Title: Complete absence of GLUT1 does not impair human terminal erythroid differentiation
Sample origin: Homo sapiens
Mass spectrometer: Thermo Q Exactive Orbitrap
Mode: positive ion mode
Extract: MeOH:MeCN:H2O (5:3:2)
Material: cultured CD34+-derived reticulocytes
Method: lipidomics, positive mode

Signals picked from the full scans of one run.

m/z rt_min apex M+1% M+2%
251.1275 2.45 4.2e5 15 -
802.5577 2.45 3.0e5 30 -
418.3672 2.45 3.0e5 - -
261.1483 2.45 2.9e5 - -
403.3579 2.45 2.6e5 - -
770.5318 2.45 2.5e5 50 -
354.2847 2.45 2.2e5 22 -
464.3721 2.45 2.0e5 - -
818.5890 2.47 7.5e6 47 14
371.3153 2.47 3.6e6 24 -
383.3305 2.47 2.4e6 32 -
756.5524 2.47 5.0e5 41 -
885.5475 2.47 4.6e5 51 21
840.5718 2.47 4.4e5 46 -
259.1902 2.47 3.7e5 - -
429.3687 2.47 3.3e5 - -
388.3418 2.47 3.1e5 - -
606.4487 2.47 2.4e5 - -
742.5366 2.47 2.3e5 - -
744.5517 2.47 2.1e5 43 18
636.4592 2.49 8.5e5 34 -
702.2127 2.49 8.3e5 61 44
950.6339 2.49 7.2e5 66 -
1007.6550 2.49 6.2e5 71 23
312.3258 2.49 5.4e5 - -
298.3102 2.49 4.5e5 - -
368.4249 2.49 3.7e5 23 -
966.6287 2.49 2.8e5 51 -
774.5629 2.51 3.3e6 48 -
816.5737 2.51 1.5e6 49 -
991.6606 2.51 4.9e5 65 -
796.5464 2.51 2.7e5 56 -
772.5477 2.56 2.3e6 47 -
714.5062 2.56 4.1e5 - -
844.6048 2.56 2.1e5 45 -
338.3414 2.58 1.2e7 24 -
650.4749 2.58 2.2e6 38 -
776.5757 2.58 7.1e5 44 12
832.5113 2.58 6.3e5 - -
592.4696 2.58 4.0e5 - -
396.3947 2.58 3.3e5 - -
758.5680 2.58 2.5e5 49 -
788.5780 2.58 2.1e5 45 15
798.5633 2.62 1.2e6 49 -
419.3152 2.62 1.0e6 27 4
477.3686 2.62 3.6e5 29 -
808.5121 2.62 2.9e5 51 -
782.5685 2.62 2.2e5 52 -
698.5111 2.62 1.9e5 - -
822.5630 2.62 1.9e5 47 -
934.6388 2.64 8.4e6 61 20
817.2577 2.64 1.4e6 - -
800.5784 2.64 1.0e6 50 -
776.2312 2.64 7.3e5 - -
369.3514 2.64 6.4e5 24 -
738.5057 2.64 4.4e5 - -
784.5837 2.64 3.0e5 53 -
824.5784 2.64 2.7e5 49 -
724.5253 2.64 1.9e5 - -
764.5205 2.64 1.9e5 51 -
719.5690 2.64 1.9e5 - -
975.6651 2.67 5.5e6 64 23
132.1383 2.67 2.5e6 - -
802.5942 2.67 1.7e6 47 18
784.5113 2.67 9.1e5 45 -
834.5267 2.67 5.4e5 51 -
722.5108 2.67 4.9e5 42 -
599.5026 2.67 2.8e5 40 -
827.6616 2.67 2.6e5 47 -
756.5170 2.67 1.8e5 48 -
748.5260 2.69 4.0e5 45 -
366.3727 2.69 3.7e5 21 -
433.3308 2.69 2.7e5 32 -
675.5427 2.71 9.3e6 42 -
810.5266 2.71 5.6e6 50 -
625.5183 2.71 4.5e5 43 -
786.5262 2.71 4.1e5 47 -
832.5086 2.71 4.0e5 - -
701.5583 2.73 1.5e7 44 -
798.5271 2.73 1.0e6 52 15
828.6084 2.73 2.9e5 45 -
740.5205 2.73 2.6e5 - -
429.3723 2.75 1.4e6 - -
778.5368 2.75 3.9e5 42 -
704.5214 2.75 3.9e5 - -
723.4861 2.75 2.5e5 47 -
728.5209 2.75 1.9e5 52 -
836.5420 2.77 3.9e6 50 -
754.5368 2.77 2.6e6 47 -
862.5578 2.77 6.9e5 52 -
383.3303 2.77 5.9e5 27 -
826.5966 2.77 5.8e5 52 -
447.3463 2.77 5.3e5 30 -
858.5242 2.77 2.7e5 - -
577.5182 2.77 2.6e5 - -
812.5420 2.79 4.3e7 49 16
689.5581 2.79 4.5e6 42 10
730.5370 2.79 3.5e6 44 -
627.5336 2.79 3.1e6 48 -
904.5891 2.79 1.7e6 - -
788.5891 2.79 9.9e5 50 -
1267.8322 2.79 9.9e5 76 33
887.5625 2.79 6.6e5 59 24
727.5733 2.79 6.6e5 - -
1283.8277 2.79 5.9e5 75 -
505.3995 2.79 5.7e5 31 -
737.4993 2.79 4.4e5 - -
519.3425 2.79 3.2e5 - -
906.5999 2.79 2.9e5 - -
341.3045 2.79 2.5e5 - -
736.4893 2.79 2.3e5 - -
834.5238 2.82 1.4e6 50 -
788.5423 2.82 1.3e6 - -
712.4900 2.82 7.9e5 43 -
826.5573 2.82 6.8e5 50 -
850.4959 2.82 3.3e5 - -
869.4620 2.82 2.2e5 - -
780.5521 2.84 6.4e6 50 -
838.5573 2.84 5.1e6 54 -
838.6039 2.84 1.8e6 53 -
864.5727 2.84 1.0e6 46 -
653.5475 2.84 2.2e5 48 -
703.5733 2.86 7.9e7 44 -
756.5520 2.86 8.4e6 48 -
462.1456 2.86 7.8e6 41 24
706.5365 2.86 7.5e6 - -
445.1191 2.86 5.8e6 36 22
814.6043 2.86 2.5e6 51 -
744.5522 2.86 2.4e6 45 -
761.6263 2.86 2.0e6 - -
768.5522 2.86 1.4e6 - -
1271.8274 2.86 2.6e5 - -
860.5392 2.86 2.6e5 52 -
630.5525 2.86 2.1e5 - -
790.6045 2.88 1.1e7 45 -
729.5888 2.88 9.9e6 48 -
840.5728 2.88 7.3e6 53 15
864.6199 2.88 4.5e6 47 -
738.5051 2.88 2.3e6 46 -
890.6353 2.88 9.2e5 - -
794.5654 2.88 7.2e5 47 -
862.5539 2.88 6.8e5 - -
890.5869 2.88 4.2e5 - -
798.5626 2.88 3.8e5 - -
655.5628 2.88 3.7e5 - -
856.5812 2.88 2.9e5 58 -
852.6180 2.88 2.5e5 - -
688.4907 2.88 1.9e5 51 -
840.6196 2.90 3.7e7 53 -
732.5519 2.90 3.3e7 44 12
806.5671 2.90 1.7e7 51 -
764.5208 2.90 3.6e6 50 -
832.5826 2.90 2.5e6 53 -
770.5667 2.90 1.6e6 36 -
1251.8368 2.90 1.6e6 - -
714.5053 2.90 1.0e6 36 -
754.5340 2.90 7.8e5 - -
1226.8063 2.90 6.7e5 90 -
728.5579 2.90 3.7e5 - -
1208.7948 2.90 2.5e5 62 -
752.5205 2.90 2.1e5 - -
758.5675 2.92 2.7e8 47 -
782.5671 2.92 1.9e8 49 -
816.6200 2.92 2.6e7 51 -
804.5490 2.92 4.1e6 45 -
720.5517 2.92 1.7e6 - -
1210.8099 2.92 1.5e6 79 -
796.5231 2.92 1.3e6 - -
820.5222 2.92 1.1e6 45 -
717.5881 2.92 1.1e6 - -
866.5885 2.92 4.5e5 68 -
808.5824 2.94 2.9e7 50 -
866.6347 2.94 3.6e6 53 -
790.5355 2.94 2.0e6 52 -
690.5051 2.94 1.9e6 44 9
858.5984 2.94 4.5e5 56 -
831.5701 2.94 4.2e5 - -
784.5813 2.96 1.0e8 48 -
740.5208 2.96 4.6e7 46 17
842.6344 2.96 1.5e7 52 -
716.5209 2.96 5.8e6 43 -
746.5677 2.96 5.2e6 50 -
834.5981 2.96 3.1e6 57 -
132.1381 2.96 1.8e6 - -
762.5029 2.96 1.2e6 43 -
892.6503 2.96 3.9e5 71 -
139.9876 2.96 2.5e5 - -
536.1642 2.98 4.4e7 50 31
734.5676 2.98 4.3e7 46 12
766.5362 2.98 2.8e7 48 -
766.5719 2.98 1.0e7 48 -
772.5825 2.98 5.6e6 48 -
796.5824 2.98 4.8e6 49 30
818.6029 2.98 4.1e6 51 -
792.6192 2.98 3.9e6 - -
731.6044 2.98 3.5e6 - -
742.5722 2.98 2.8e6 49 -
826.6408 2.98 2.7e6 - -
748.5260 2.98 2.1e6 49 -
718.5726 2.98 1.6e6 - -
850.6409 2.98 1.4e6 45 -
824.6253 2.98 1.2e6 - -
756.5493 2.98 1.0e6 48 -
788.5176 2.98 8.8e5 - -
369.3507 2.98 8.3e5 22 -
790.5702 2.98 7.8e5 50 -
860.6143 2.98 7.0e5 64 -
876.6565 2.98 4.6e5 70 -
831.6380 2.98 3.6e5 - -
822.5970 2.98 3.2e5 55 -
760.5829 3.00 3.5e8 47 12
768.5874 3.00 2.3e7 50 22
792.5875 3.00 1.1e7 49 -
744.5883 3.00 4.9e6 45 -
792.5510 3.00 3.5e6 50 -
774.5412 3.00 1.7e6 53 -
798.5385 3.00 1.7e6 - -
754.5355 3.00 1.2e6 46 -
816.5858 3.00 1.1e6 59 -
807.6365 3.00 3.3e5 - -
794.6030 3.03 5.8e7 51 -
810.5981 3.03 5.6e7 52 26
818.6356 3.03 2.3e7 51 -
724.5257 3.03 1.5e7 46 14
852.6560 3.03 5.4e6 52 -
184.0729 3.03 2.2e6 6 2
757.6204 3.03 1.3e6 - -
748.5830 3.03 8.6e5 44 -
828.6547 3.03 5.3e5 62 -
700.5267 3.03 4.7e5 - -
364.2602 3.03 2.1e5 - -
786.5983 3.05 6.2e7 49 -
750.5415 3.05 2.3e7 47 -
1194.8152 3.05 1.1e7 - -
718.5364 3.05 7.3e6 43 -
868.6511 3.05 7.2e6 55 24
844.6514 3.05 7.2e6 54 -
836.6137 3.05 4.9e6 50 -
1235.8420 3.05 3.4e6 77 -
783.6358 3.05 2.0e6 47 -
782.6035 3.05 1.7e6 38 -
832.5822 3.05 1.1e6 51 -
772.5235 3.05 7.2e5 49 -
894.6650 3.05 5.8e5 69 -
819.5709 3.05 3.3e5 - -
824.5556 3.05 3.2e5 - -
848.5552 3.05 2.9e5 - -
361.2730 3.05 2.0e5 - -
806.6017 3.05 1.9e5 - -
768.5521 3.07 4.9e7 48 13
809.6513 3.07 7.2e6 - -
774.5986 3.07 6.9e6 46 -
820.6169 3.07 5.6e6 52 -
794.5672 3.07 4.3e6 48 -
744.5519 3.07 4.3e6 46 -
790.5340 3.07 1.9e6 50 -
627.5330 3.07 1.2e6 - -
832.6502 3.07 8.0e5 - -
720.5872 3.07 7.2e5 43 -
862.6305 3.07 6.7e5 - -
878.6706 3.07 6.1e5 73 -
802.6408 3.07 5.2e5 51 -
806.5077 3.07 3.9e5 - -
758.6032 3.07 2.8e5 - -
746.6042 3.09 3.7e7 47 12
776.5569 3.09 3.6e6 49 -
804.6567 3.09 3.0e6 - -
846.6325 3.09 5.3e5 49 -
808.6200 3.09 3.9e5 - -
764.5573 3.09 3.7e5 - -
800.6107 3.09 3.3e5 - -
796.6188 3.11 3.5e7 49 14
772.6195 3.11 1.6e7 49 13
822.6344 3.11 1.1e7 51 -
838.6295 3.11 4.3e6 50 -
854.6720 3.11 3.4e6 51 16
702.5416 3.11 1.8e6 - -
880.6875 3.11 1.1e6 56 16
835.6663 3.11 1.1e6 58 -
449.3368 3.11 7.0e5 - -
763.6022 3.11 6.5e5 - -
896.6814 3.11 3.8e5 - -
550.6278 3.11 3.5e5 54 -
844.6172 3.11 3.0e5 59 -
752.5576 3.13 2.6e7 48 17
788.6145 3.13 1.8e7 - -
778.5728 3.13 7.8e6 49 -
785.6516 3.13 3.0e6 50 14
846.6652 3.13 1.6e6 56 -
728.5575 3.13 1.5e6 55 -
800.5552 3.13 4.4e5 47 -
864.6453 3.13 2.7e5 - -
611.5385 3.13 2.4e5 - -
721.5057 3.15 1.8e7 50 14
811.6671 3.15 1.7e7 53 -
796.5834 3.15 2.7e6 50 -
848.6497 3.15 1.8e6 54 -
833.6491 3.15 1.1e6 55 -
746.5676 3.15 8.8e5 - -
815.6293 3.15 5.4e5 - -
804.5873 3.15 3.8e5 52 -
140.9856 3.15 2.2e5 - -
663.4528 3.17 1.4e7 46 -
680.4793 3.17 3.8e6 - -
837.6828 3.17 1.8e6 54 -
822.5996 3.17 2.8e5 - -
874.6663 3.17 2.7e5 - -
841.6496 3.17 2.4e5 26 -
203.1126 3.17 2.4e5 - -
260.1167 3.17 1.9e5 - -
780.5884 3.19 6.6e6 49 19
824.6480 3.19 2.3e6 51 13
802.5712 3.19 7.3e5 56 -
775.6394 3.19 6.9e5 - -
813.6826 3.21 8.0e6 53 14
850.6671 3.21 1.8e6 53 15
835.6651 3.21 7.6e5 - -
730.5730 3.21 3.1e5 39 -
876.6829 3.24 6.9e5 53 -
839.6988 3.24 4.9e5 56 15
219.0902 3.28 2.0e5 - -
646.6131 3.30 8.6e5 - -
878.6987 3.30 4.9e5 55 -
399.1778 3.43 5.2e5 - -
381.1673 3.54 2.5e5 25 -
441.2247 3.54 2.2e5 27 -
796.7382 3.67 3.4e5 - -
183.1856 3.80 1.6e6 - -
169.1699 3.80 8.7e5 - -
191.1066 3.80 7.8e5 - -
284.2948 3.80 7.0e5 - -
141.1386 3.80 4.1e5 - -
251.1641 3.80 4.1e5 - -
478.3890 3.80 2.7e5 33 -
257.2667 3.80 2.0e5 - -
479.3198 3.83 3.1e5 18 -
419.2620 3.85 2.7e5 - -
197.2013 3.87 1.8e6 13 -
155.1542 3.87 8.1e5 - -
130.1592 3.87 6.4e5 - -
418.2224 3.87 3.2e5 - -
268.9984 3.87 1.9e5 - -
184.1889 3.87 1.9e5 - -
256.2634 3.91 1.2e6 - -
448.2691 3.94 1.9e5 - -
376.2118 4.11 3.9e6 24 3
209.1172 4.11 2.7e6 13 -
478.3163 4.11 1.0e6 - -
153.1386 4.11 1.0e6 - -
526.3164 4.11 3.2e5 - -
394.2224 4.13 4.3e6 23 3
436.2693 4.13 1.6e6 27 -
484.2693 4.13 1.3e6 31 -
466.2589 4.13 6.4e5 - -
419.2427 4.13 4.7e5 - -
377.1964 4.13 4.2e5 24 -
436.2335 4.15 2.9e5 23 -
271.0506 4.54 1.9e5 - -
358.2012 4.61 2.8e6 25 3
135.0805 4.61 4.2e5 - -
167.1543 4.61 2.7e5 - -
467.2621 4.61 2.0e5 - -
138.0914 4.61 1.8e5 - -
418.2586 4.63 1.0e6 - -
247.0506 4.70 5.6e5 - -
290.0815 4.70 3.3e5 - -
146.1539 4.76 4.6e5 9 -
132.1384 4.78 4.3e6 8 -
263.2693 4.78 4.1e5 15 -
204.9950 4.78 2.5e5 - -
224.0260 4.78 2.0e5 - -
199.0013 4.80 2.8e6 6 40
139.9879 4.80 1.8e6 4 42
249.2537 4.80 1.1e6 14 -
199.9992 4.80 1.1e6 5 5
235.2381 4.80 1.0e6 13 -
218.0323 4.80 9.8e5 7 38
159.0189 4.80 9.1e5 - -
219.0302 4.80 6.8e5 6 -
200.0594 4.80 6.4e5 - -
181.0145 4.80 5.8e5 7 42
261.1809 4.80 5.4e5 - -
219.0905 4.80 5.2e5 - -
178.0499 4.80 4.7e5 - -
203.1128 4.80 4.7e5 - -
140.9858 4.80 4.5e5 - -
161.0144 4.80 3.8e5 - -
184.0820 4.80 3.5e5 - -
197.0221 4.80 3.5e5 - -
158.0111 4.80 3.4e5 - -
140.9957 4.80 2.8e5 - -
155.9954 4.80 2.7e5 - -
157.9747 4.80 2.7e5 - -
238.0613 4.80 2.3e5 - -
160.0168 4.80 2.1e5 - -
216.0279 4.80 2.1e5 - -
263.1704 4.80 2.0e5 - -
182.0222 4.80 1.9e5 - -
395.4108 4.82 4.6e6 26 3
198.2092 4.82 4.0e6 25 -
146.1652 4.82 2.2e6 7 -
256.2746 4.82 1.8e6 16 -
282.2904 4.82 6.8e5 - -
158.1653 4.82 4.6e5 - -
184.1809 4.82 2.7e5 - -
175.0013 4.82 2.6e5 - -
202.2278 4.82 2.4e5 - -
277.1758 4.85 4.6e6 13 -
227.2230 4.85 1.1e6 12 -
245.2336 4.85 5.7e5 - -
431.3875 4.85 1.8e5 - -
154.1202 4.87 2.5e5 - -
